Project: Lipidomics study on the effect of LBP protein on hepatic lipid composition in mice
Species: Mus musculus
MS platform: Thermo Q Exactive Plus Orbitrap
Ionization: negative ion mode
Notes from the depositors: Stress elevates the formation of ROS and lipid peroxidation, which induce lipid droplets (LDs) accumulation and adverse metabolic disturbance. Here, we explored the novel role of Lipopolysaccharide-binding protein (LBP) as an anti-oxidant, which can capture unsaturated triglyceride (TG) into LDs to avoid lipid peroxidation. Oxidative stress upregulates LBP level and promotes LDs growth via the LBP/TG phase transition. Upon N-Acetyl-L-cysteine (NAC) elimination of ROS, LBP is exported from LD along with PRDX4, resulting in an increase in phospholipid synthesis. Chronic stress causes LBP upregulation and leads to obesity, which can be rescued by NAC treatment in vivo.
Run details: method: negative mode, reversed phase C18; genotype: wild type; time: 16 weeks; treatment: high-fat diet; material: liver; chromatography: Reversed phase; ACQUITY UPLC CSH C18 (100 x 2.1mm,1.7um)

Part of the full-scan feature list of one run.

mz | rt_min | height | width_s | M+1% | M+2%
576.860 | 13.83 | 9.7e4 | 71 | - | -
488.889 | 13.83 | 8.8e4 | 20 | - | -
240.927 | 13.83 | 7.8e4 | 105 | - | -
526.865 | 13.83 | 6.3e4 | 68 | - | -
786.838 | 13.83 | 5.9e4 | 26 | - | -
514.890 | 13.85 | 4.0e5 | 169 | 13 | -
322.902 | 13.85 | 2.1e5 | 23 | - | -
666.836 | 13.85 | 1.4e5 | 96 | - | -
436.875 | 13.85 | 1.4e5 | 107 | - | -
781.578 | 13.85 | 1.1e5 | 7 | - | -
401.923 | 13.85 | 9.3e4 | 107 | - | -
404.879 | 13.85 | 8.4e4 | 252 | - | -
582.806 | 13.85 | 6.8e4 | 41 | - | -
776.812 | 13.85 | 6.7e4 | 24 | - | -
724.799 | 13.85 | 6.2e4 | 71 | - | -
411.878 | 13.85 | 6.0e4 | 167 | - | -
332.858 | 13.85 | 5.9e4 | 34 | - | -
412.849 | 13.85 | 5.5e4 | 231 | - | -
540.818 | 13.85 | 5.3e4 | 154 | - | -
231.003 | 13.85 | 4.8e4 | 171 | - | -
368.906 | 13.85 | 4.7e4 | 81 | - | -
588.894 | 13.87 | 4.3e5 | 104 | - | -
679.577 | 13.87 | 4.2e5 | 8 | 55 | -
326.901 | 13.87 | 3.8e5 | 241 | - | -
462.875 | 13.87 | 3.4e5 | 107 | - | -
765.516 | 13.87 | 3.0e5 | 7 | - | -
620.594 | 13.87 | 2.9e5 | 8 | - | -
582.877 | 13.87 | 2.8e5 | 104 | - | -
700.521 | 13.87 | 2.5e5 | 8 | 59 | 87
755.487 | 13.87 | 2.1e5 | 5 | - | -
203.058 | 13.87 | 1.3e5 | 175 | - | -
780.577 | 13.87 | 1.3e5 | 5 | - | -
724.868 | 13.87 | 1.2e5 | 90 | - | -
444.888 | 13.87 | 1.2e5 | 104 | - | -
430.925 | 13.87 | 1.2e5 | 85 | - | -
393.891 | 13.87 | 9.7e4 | 33 | - | -
332.920 | 13.87 | 9.6e4 | 97 | - | -
232.913 | 13.87 | 8.1e4 | 16 | - | -
514.817 | 13.87 | 7.3e4 | 19 | - | -
410.862 | 13.87 | 7.2e4 | 115 | - | -
400.845 | 13.87 | 6.5e4 | 67 | - | -
782.826 | 13.87 | 5.9e4 | 26 | - | -
448.848 | 13.87 | 5.2e4 | 20 | - | -
214.013 | 13.87 | 4.8e4 | 30 | - | -
510.878 | 13.90 | 2.9e5 | 104 | - | -
873.704 | 13.90 | 2.6e5 | 8 | - | -
301.542 | 13.90 | 1.9e5 | 12 | - | -
468.893 | 13.90 | 1.6e5 | 107 | - | -
390.889 | 13.90 | 1.2e5 | 79 | - | -
886.747 | 13.90 | 1.0e5 | 5 | - | -
300.900 | 13.90 | 8.7e4 | 154 | - | -
802.812 | 13.90 | 8.3e4 | 14 | - | -
792.855 | 13.90 | 7.5e4 | 34 | - | -
527.356 | 13.90 | 5.7e4 | 48 | - | -
562.821 | 13.90 | 5.6e4 | 22 | - | -
595.856 | 13.90 | 5.4e4 | 11 | - | -
273.132 | 13.90 | 5.0e4 | 35 | - | -
536.819 | 13.90 | 4.9e4 | 55 | - | -
924.670 | 13.92 | 3.7e5 | 7 | 54 | -
696.610 | 13.92 | 1.3e5 | 5 | - | -
718.851 | 13.92 | 1.2e5 | 61 | - | -
500.849 | 13.92 | 9.1e4 | 108 | - | -
317.949 | 13.92 | 8.8e4 | 30 | - | -
392.835 | 13.92 | 7.4e4 | 16 | - | -
201.148 | 13.92 | 6.2e4 | 26 | - | -
760.838 | 13.92 | 6.1e4 | 40 | - | -
238.868 | 13.92 | 4.7e4 | 103 | - | -
938.590 | 13.94 | 4.2e5 | 7 | 56 | -
861.701 | 13.94 | 2.0e5 | 7 | 49 | -
376.901 | 13.94 | 1.2e5 | 105 | - | -
580.863 | 13.94 | 8.8e4 | 85 | - | -
513.340 | 13.94 | 5.2e4 | 97 | - | -
604.868 | 13.96 | 1.2e5 | 90 | - | -
728.637 | 13.96 | 7.3e4 | 7 | - | -
424.908 | 13.96 | 5.5e4 | 27 | - | -
293.210 | 13.96 | 4.8e4 | 42 | - | -
682.817 | 13.96 | 4.5e4 | 54 | - | -
810.544 | 13.99 | 8.0e4 | 6 | - | -
752.484 | 14.01 | 3.5e5 | 7 | - | -
670.578 | 14.01 | 2.4e5 | 7 | 48 | -
660.549 | 14.01 | 1.1e5 | 5 | - | -
770.795 | 14.03 | 4.5e4 | 44 | - | -
702.807 | 14.05 | 5.5e4 | 66 | - | -
491.356 | 14.05 | 4.6e4 | 18 | - | -
873.702 | 14.08 | 2.6e5 | 7 | 57 | -
640.837 | 14.08 | 1.0e5 | 103 | - | -
941.689 | 14.08 | 8.1e4 | 6 | 62 | -
708.824 | 14.08 | 7.8e4 | 97 | - | -
404.927 | 14.08 | 7.7e4 | 133 | - | -
571.866 | 14.08 | 7.1e4 | 75 | - | -
280.936 | 14.08 | 5.8e4 | 65 | - | -
506.332 | 14.08 | 5.2e4 | 10 | - | -
746.483 | 14.08 | 4.7e4 | 85 | - | -
400.906 | 14.10 | 1.0e5 | 169 | - | -
691.533 | 14.10 | 5.5e4 | 23 | - | -
289.883 | 14.10 | 5.5e4 | 32 | - | -
498.912 | 14.12 | 8.4e4 | 105 | - | -
314.930 | 14.12 | 5.5e4 | 158 | - | -
694.632 | 14.17 | 3.6e5 | 7 | 56 | -
684.604 | 14.17 | 1.9e5 | 6 | - | -
670.588 | 14.22 | 3.3e5 | 7 | - | -
624.865 | 14.22 | 1.0e5 | 93 | - | -
648.850 | 14.22 | 5.0e4 | 51 | - | -
685.607 | 14.24 | 2.2e5 | 8 | 38 | -
794.617 | 14.24 | 1.0e5 | 6 | 80 | -
333.936 | 14.24 | 9.5e4 | 105 | - | -
226.799 | 14.24 | 6.0e4 | 110 | - | -
740.842 | 14.24 | 5.5e4 | 67 | - | -
272.833 | 14.24 | 5.4e4 | 85 | - | -
526.849 | 14.24 | 5.1e4 | 51 | - | -
513.376 | 14.24 | 4.5e4 | 32 | - | -
656.811 | 14.26 | 7.0e4 | 79 | - | -
820.565 | 14.26 | 6.5e4 | 8 | - | -
265.949 | 14.26 | 4.7e4 | 84 | - | -
788.538 | 14.28 | 2.0e5 | 7 | 41 | -
706.632 | 14.28 | 1.3e5 | 7 | 51 | -
396.890 | 14.28 | 6.2e4 | 45 | - | -
589.898 | 14.28 | 5.9e4 | 73 | - | -
368.887 | 14.31 | 1.5e5 | 169 | - | -
738.658 | 14.31 | 5.2e4 | 5 | - | -
702.613 | 14.33 | 3.1e5 | 6 | 49 | 30
729.632 | 14.33 | 1.1e5 | 6 | 59 | -
730.819 | 14.35 | 5.7e4 | 78 | - | -
618.846 | 14.35 | 5.6e4 | 44 | - | -
253.106 | 14.35 | 4.5e4 | 40 | - | -
748.603 | 14.38 | 1.7e5 | 6 | - | -
504.862 | 14.38 | 1.5e5 | 105 | - | -
693.593 | 14.38 | 1.3e5 | 6 | 59 | -
594.843 | 14.38 | 8.2e4 | 33 | - | -
714.536 | 14.38 | 7.0e4 | 6 | - | -
392.893 | 14.38 | 6.2e4 | 19 | - | -
522.831 | 14.38 | 5.0e4 | 32 | - | -
296.229 | 14.38 | 5.0e4 | 51 | - | -
870.699 | 14.38 | 4.9e4 | 6 | - | -
306.917 | 14.40 | 3.7e5 | 107 | - | -
714.840 | 14.40 | 9.6e4 | 94 | - | -
734.825 | 14.40 | 8.6e4 | 101 | - | -
692.851 | 14.40 | 7.9e4 | 102 | - | -
662.831 | 14.40 | 6.1e4 | 52 | - | -
249.962 | 14.40 | 5.5e4 | 119 | - | -
798.805 | 14.40 | 5.4e4 | 52 | - | -
468.832 | 14.40 | 4.7e4 | 57 | - | -
442.891 | 14.42 | 3.1e5 | 107 | - | -
792.533 | 14.42 | 1.7e5 | 5 | 56 | -
710.626 | 14.42 | 1.6e5 | 5 | 44 | -
301.543 | 14.42 | 8.8e4 | 7 | - | -
700.598 | 14.42 | 8.6e4 | 5 | - | -
550.859 | 14.42 | 5.5e4 | 51 | - | -
459.881 | 14.42 | 5.4e4 | 80 | - | -
605.885 | 14.42 | 4.5e4 | 52 | - | -
386.857 | 14.44 | 8.5e4 | 107 | - | -
448.848 | 14.44 | 6.0e4 | 25 | - | -
443.828 | 14.44 | 4.5e4 | 73 | - | -
363.940 | 14.47 | 4.4e4 | 82 | - | -
374.904 | 14.49 | 2.6e5 | 107 | - | -
244.886 | 14.51 | 4.9e4 | 165 | - | -
384.859 | 14.56 | 1.9e5 | 170 | - | -
494.833 | 14.56 | 5.6e4 | 43 | - | -
639.853 | 14.56 | 5.0e4 | 52 | - | -
578.866 | 14.58 | 1.9e5 | 103 | - | -
375.875 | 14.63 | 8.5e4 | 143 | - | -
587.236 | 14.65 | 4.9e4 | 36 | - | -
588.688 | 14.67 | 1.6e5 | 48 | - | -
503.878 | 14.70 | 1.2e5 | 89 | - | -
443.863 | 14.70 | 8.6e4 | 105 | - | -
352.705 | 14.70 | 7.0e4 | 10 | - | -
827.386 | 14.70 | 6.9e4 | 21 | - | -
264.765 | 14.70 | 5.0e4 | 33 | - | -
1092.299 | 14.70 | 4.8e4 | 26 | - | -
575.860 | 14.70 | 4.4e4 | 48 | - | -
764.539 | 14.72 | 4.2e5 | 7 | 38 | 14
682.632 | 14.72 | 1.9e5 | 6 | - | -
672.603 | 14.72 | 9.3e4 | 6 | - | -
570.834 | 14.72 | 4.9e4 | 81 | - | -
214.992 | 14.72 | 4.9e4 | 15 | - | -
802.554 | 14.74 | 1.3e5 | 6 | - | -
782.683 | 14.74 | 5.5e4 | 8 | - | -
760.838 | 14.76 | 4.8e4 | 26 | - | -
215.067 | 14.76 | 4.7e4 | 52 | - | -
808.564 | 14.79 | 7.9e4 | 13 | - | -
364.875 | 14.81 | 6.9e4 | 60 | - | -
537.897 | 14.81 | 6.5e4 | 100 | - | -
425.862 | 14.81 | 6.3e4 | 76 | - | -
534.826 | 14.81 | 5.7e4 | 129 | - | -
395.905 | 14.81 | 5.7e4 | 80 | - | -
334.895 | 14.81 | 5.6e4 | 85 | - | -
707.609 | 14.83 | 2.6e5 | 7 | 56 | -
762.619 | 14.83 | 2.6e5 | 6 | - | -
793.548 | 14.83 | 1.6e5 | 6 | 52 | -
728.551 | 14.83 | 1.5e5 | 6 | - | -
730.551 | 14.83 | 1.4e5 | 6 | - | -
308.914 | 14.83 | 1.2e5 | 108 | - | -
783.519 | 14.83 | 1.2e5 | 6 | - | -
520.832 | 14.83 | 9.8e4 | 105 | - | -
458.877 | 14.83 | 8.3e4 | 8 | - | -
507.872 | 14.83 | 7.7e4 | 107 | - | -
385.936 | 14.83 | 7.4e4 | 23 | - | -
426.846 | 14.83 | 4.6e4 | 84 | - | -
537.094 | 14.83 | 4.5e4 | 60 | - | -
334.136 | 14.83 | 4.5e4 | 52 | - | -
452.846 | 14.86 | 1.1e5 | 105 | - | -
588.821 | 14.86 | 1.1e5 | 100 | - | -
466.839 | 14.86 | 8.6e4 | 62 | - | -
469.107 | 14.86 | 6.7e4 | 97 | - | -
704.810 | 14.86 | 6.3e4 | 51 | - | -
392.853 | 14.86 | 6.0e4 | 26 | - | -
475.884 | 14.86 | 5.6e4 | 67 | - | -
511.849 | 14.86 | 5.6e4 | 69 | - | -
493.850 | 14.86 | 5.2e4 | 82 | - | -
207.101 | 14.86 | 4.5e4 | 37 | - | -
301.543 | 14.88 | 1.5e5 | 7 | - | -
296.888 | 14.88 | 9.0e4 | 86 | - | -
434.859 | 14.88 | 6.2e4 | 37 | - | -
214.951 | 14.88 | 6.0e4 | 44 | - | -
398.852 | 14.90 | 8.8e4 | 107 | - | -
672.855 | 14.90 | 7.0e4 | 96 | - | -
786.838 | 14.90 | 4.8e4 | 26 | - | -
380.711 | 14.93 | 1.7e5 | 31 | - | -
648.850 | 14.93 | 5.5e4 | 27 | - | -
435.891 | 14.95 | 1.8e5 | 171 | - | -
862.605 | 14.95 | 6.7e4 | 5 | 70 | -
243.086 | 14.95 | 4.5e4 | 41 | - | -
469.910 | 14.99 | 7.7e4 | 94 | - | -
298.885 | 15.01 | 6.2e4 | 74 | - | -
238.930 | 15.04 | 2.1e5 | 169 | - | -
432.862 | 15.04 | 7.4e4 | 105 | - | -
636.824 | 15.04 | 6.0e4 | 81 | - | -
1467.919 | 15.04 | 5.2e4 | 17 | - | -
262.805 | 15.06 | 5.7e4 | 87 | - | -
708.647 | 15.08 | 3.2e5 | 6 | - | -
686.619 | 15.11 | 2.4e5 | 6 | 47 | -
1468.925 | 15.11 | 5.3e4 | 14 | 126 | 81
1495.956 | 15.13 | 3.9e5 | 7 | 91 | 50
1517.937 | 15.13 | 1.5e5 | 7 | 87 | 40
1446.943 | 15.13 | 1.3e5 | 15 | - | -
822.580 | 15.18 | 1.2e5 | 5 | 47 | -
740.673 | 15.18 | 8.1e4 | 5 | - | -
502.847 | 15.18 | 5.6e4 | 82 | - | -
330.865 | 15.20 | 5.1e4 | 88 | - | -
790.554 | 15.22 | 4.2e5 | 7 | - | -
708.647 | 15.22 | 3.7e5 | 5 | 41 | 13
698.619 | 15.22 | 1.6e5 | 8 | 58 | 40
725.638 | 15.22 | 6.7e4 | 12 | - | -
820.563 | 15.24 | 6.0e4 | 8 | - | -
458.863 | 15.24 | 5.5e4 | 32 | - | -
470.869 | 15.24 | 5.0e4 | 134 | - | -
827.386 | 15.24 | 4.9e4 | 23 | - | -
215.027 | 15.24 | 4.6e4 | 14 | - | -
214.992 | 15.24 | 4.5e4 | 15 | - | -
562.146 | 15.27 | 4.7e4 | 23 | - | -
211.881 | 15.29 | 3.4e5 | 89 | - | -
1493.938 | 15.31 | 1.8e5 | 7 | 86 | -
1395.925 | 15.31 | 1.1e5 | 8 | 78 | -
1561.922 | 15.31 | 7.1e4 | 5 | 53 | -
523.086 | 15.31 | 5.0e4 | 14 | - | -
1443.922 | 15.34 | 4.4e5 | 5 | 86 | 52
885.545 | 15.34 | 2.6e5 | 5 | - | -
766.535 | 15.34 | 2.4e5 | 7 | - | -
1511.911 | 15.34 | 1.3e5 | 5 | 111 | -
279.855 | 15.34 | 6.1e4 | 66 | - | -
214.953 | 15.34 | 5.2e4 | 12 | - | -
272.229 | 15.36 | 6.6e4 | 162 | - | -
469.018 | 15.38 | 9.1e4 | 25 | - | -
229.935 | 15.38 | 7.4e4 | 10 | - | -
1595.881 | 15.38 | 5.6e4 | 12 | - | -
275.112 | 15.38 | 4.5e4 | 38 | - | -
214.013 | 15.38 | 4.5e4 | 197 | - | -
362.873 | 15.40 | 2.5e5 | 12 | 26 | -
361.989 | 15.40 | 2.1e5 | 7 | 46 | -
362.239 | 15.40 | 1.9e5 | 7 | - | -
390.868 | 15.40 | 1.9e5 | 12 | - | -
232.930 | 15.40 | 1.8e5 | 11 | - | -
1547.877 | 15.40 | 1.5e5 | 8 | 76 | 54
1531.904 | 15.40 | 1.3e5 | 8 | 131 | -
723.977 | 15.40 | 1.1e5 | 5 | 84 | -
1485.910 | 15.40 | 1.1e5 | 7 | 92 | -
1615.863 | 15.40 | 9.3e4 | 8 | 83 | -
1599.887 | 15.40 | 9.2e4 | 8 | 88 | -
207.064 | 15.40 | 8.5e4 | 31 | - | -
297.205 | 15.40 | 7.8e4 | 30 | - | -
362.002 | 15.40 | 7.5e4 | 5 | - | -
362.253 | 15.40 | 7.2e4 | 8 | - | -
215.024 | 15.40 | 7.0e4 | 16 | - | -
1553.901 | 15.40 | 6.8e4 | 11 | - | -
313.836 | 15.40 | 6.6e4 | 7 | - | -
376.889 | 15.40 | 6.1e4 | 16 | - | -
225.075 | 15.40 | 5.8e4 | 34 | - | -
1598.861 | 15.40 | 5.6e4 | 7 | - | -
1614.854 | 15.40 | 5.4e4 | 8 | - | -
1567.905 | 15.40 | 4.8e4 | 5 | - | -
367.485 | 15.40 | 4.5e4 | 5 | - | -
1605.913 | 15.43 | 2.3e5 | 10 | 103 | 55
215.020 | 15.43 | 1.7e5 | 673 | - | -
1527.893 | 15.43 | 1.4e5 | 10 | 95 | 79
298.853 | 15.43 | 1.1e5 | 15 | - | -
1673.899 | 15.43 | 8.2e4 | 10 | 113 | 57
271.117 | 15.43 | 6.8e4 | 31 | - | -
281.174 | 15.43 | 6.6e4 | 19 | - | -
1517.929 | 15.43 | 6.4e4 | 10 | - | -
214.143 | 15.43 | 6.1e4 | 27 | - | -
303.143 | 15.43 | 5.6e4 | 25 | - | -
255.195 | 15.43 | 5.6e4 | 25 | - | -
299.221 | 15.43 | 5.4e4 | 159 | - | -
253.106 | 15.43 | 4.8e4 | 154 | - | -
343.992 | 15.43 | 4.7e4 | 8 | - | -
356.700 | 15.45 | 3.7e5 | 10 | - | -
446.637 | 15.45 | 2.6e5 | 16 | - | -
202.938 | 15.45 | 8.5e4 | 91 | - | -
315.831 | 15.45 | 6.4e4 | 64 | - | -
494.103 | 15.45 | 5.6e4 | 8 | - | -
262.767 | 15.47 | 4.2e5 | 8 | - | -
260.770 | 15.47 | 3.9e5 | 10 | - | -
264.765 | 15.47 | 2.7e5 | 14 | - | -
301.546 | 15.47 | 1.3e5 | 8 | - | -
301.538 | 15.47 | 8.9e4 | 11 | - | -
1554.909 | 15.47 | 6.6e4 | 14 | 116 | -
215.064 | 15.47 | 6.2e4 | 18 | - | -
358.698 | 15.47 | 6.1e4 | 12 | - | -
377.083 | 15.49 | 1.4e5 | 18 | - | -
1631.930 | 15.49 | 8.7e4 | 7 | 87 | -
255.122 | 15.49 | 6.3e4 | 82 | - | -
1596.884 | 15.49 | 6.1e4 | 11 | - | -
1622.894 | 15.49 | 5.0e4 | 11 | - | -
1563.942 | 15.52 | 2.1e5 | 5 | 99 | 47
257.101 | 15.52 | 7.5e4 | 69 | - | -
1519.951 | 15.52 | 6.5e4 | 5 | 101 | -
270.799 | 15.52 | 5.8e4 | 29 | - | -
804.569 | 15.54 | 2.0e5 | 10 | 39 | -
722.663 | 15.54 | 1.4e5 | 5 | - | -
887.525 | 15.54 | 9.0e4 | 40 | 64 | -
214.951 | 15.54 | 6.7e4 | 51 | - | -
712.635 | 15.54 | 6.5e4 | 8 | - | -
272.796 | 15.54 | 4.8e4 | 26 | - | -
588.822 | 15.56 | 8.3e4 | 14 | - | -
1436.959 | 15.56 | 7.3e4 | 8 | - | -
430.925 | 15.56 | 5.7e4 | 12 | - | -
262.804 | 15.56 | 5.5e4 | 59 | - | -
666.837 | 15.56 | 5.3e4 | 14 | - | -
368.905 | 15.56 | 4.7e4 | 14 | - | -
446.903 | 15.59 | 2.2e5 | 15 | - | -
380.711 | 15.59 | 1.7e5 | 12 | - | -
301.544 | 15.59 | 1.6e5 | 6 | - | -
443.862 | 15.59 | 7.6e4 | 15 | - | -
536.881 | 15.59 | 7.1e4 | 14 | - | -
398.852 | 15.59 | 6.6e4 | 34 | - | -
322.902 | 15.59 | 5.8e4 | 12 | - | -
247.808 | 15.59 | 5.6e4 | 14 | - | -
306.917 | 15.61 | 2.5e5 | 14 | - | -
588.894 | 15.61 | 1.9e5 | 12 | - | -
1500.988 | 15.61 | 1.3e5 | 10 | - | -
802.556 | 15.61 | 1.3e5 | 4 | - | -
826.556 | 15.61 | 1.2e5 | 4 | - | -
656.881 | 15.61 | 1.2e5 | 10 | - | -
507.872 | 15.61 | 6.4e4 | 14 | - | -
240.869 | 15.61 | 6.1e4 | 81 | - | -
640.837 | 15.61 | 5.6e4 | 8 | - | -
1521.963 | 15.61 | 5.4e4 | 11 | 82 | -
500.849 | 15.61 | 5.3e4 | 8 | - | -
512.875 | 15.61 | 5.3e4 | 12 | - | -
466.839 | 15.61 | 4.8e4 | 11 | - | -
317.949 | 15.61 | 4.7e4 | 15 | - | -
411.878 | 15.61 | 4.7e4 | 11 | - | -
568.837 | 15.61 | 4.5e4 | 11 | - | -
520.906 | 15.63 | 3.1e5 | 14 | 10 | -
378.916 | 15.63 | 3.0e5 | 15 | - | -
885.545 | 15.63 | 2.5e5 | 10 | - | -
310.929 | 15.63 | 2.4e5 | 16 | - | -
442.891 | 15.63 | 2.2e5 | 12 | - | -
374.904 | 15.63 | 1.8e5 | 14 | - | -
435.891 | 15.63 | 1.8e5 | 16 | - | -
510.878 | 15.63 | 1.6e5 | 14 | - | -
384.860 | 15.63 | 1.6e5 | 15 | - | -
439.885 | 15.63 | 1.4e5 | 12 | - | -
766.536 | 15.63 | 1.3e5 | 11 | - | -
582.877 | 15.63 | 1.1e5 | 14 | - | -
362.938 | 15.63 | 1.1e5 | 15 | - | -
316.872 | 15.63 | 8.3e4 | 15 | - | -
646.853 | 15.63 | 8.3e4 | 10 | - | -
333.936 | 15.63 | 6.3e4 | 63 | - | -
357.876 | 15.63 | 6.1e4 | 15 | - | -
400.906 | 15.63 | 5.9e4 | 14 | - | -
401.923 | 15.63 | 5.7e4 | 12 | - | -
571.866 | 15.63 | 5.6e4 | 10 | - | -
524.845 | 15.63 | 5.1e4 | 14 | - | -
604.869 | 15.63 | 4.8e4 | 11 | - | -
566.833 | 15.63 | 4.7e4 | 12 | - | -
462.875 | 15.66 | 1.9e5 | 16 | - | -
238.930 | 15.66 | 1.8e5 | 16 | - | -
514.890 | 15.66 | 1.7e5 | 15 | - | -
530.862 | 15.66 | 1.4e5 | 12 | - | -
598.850 | 15.66 | 9.7e4 | 15 | - | -
452.846 | 15.66 | 8.1e4 | 14 | - | -
520.833 | 15.66 | 7.3e4 | 11 | - | -
296.888 | 15.66 | 7.1e4 | 11 | - | -
572.849 | 15.66 | 6.8e4 | 10 | - | -
724.869 | 15.66 | 5.2e4 | 11 | - | -
444.888 | 15.66 | 5.1e4 | 12 | - | -
432.862 | 15.66 | 5.0e4 | 11 | - | -
404.880 | 15.66 | 4.9e4 | 14 | - | -
425.863 | 15.66 | 4.8e4 | 12 | - | -
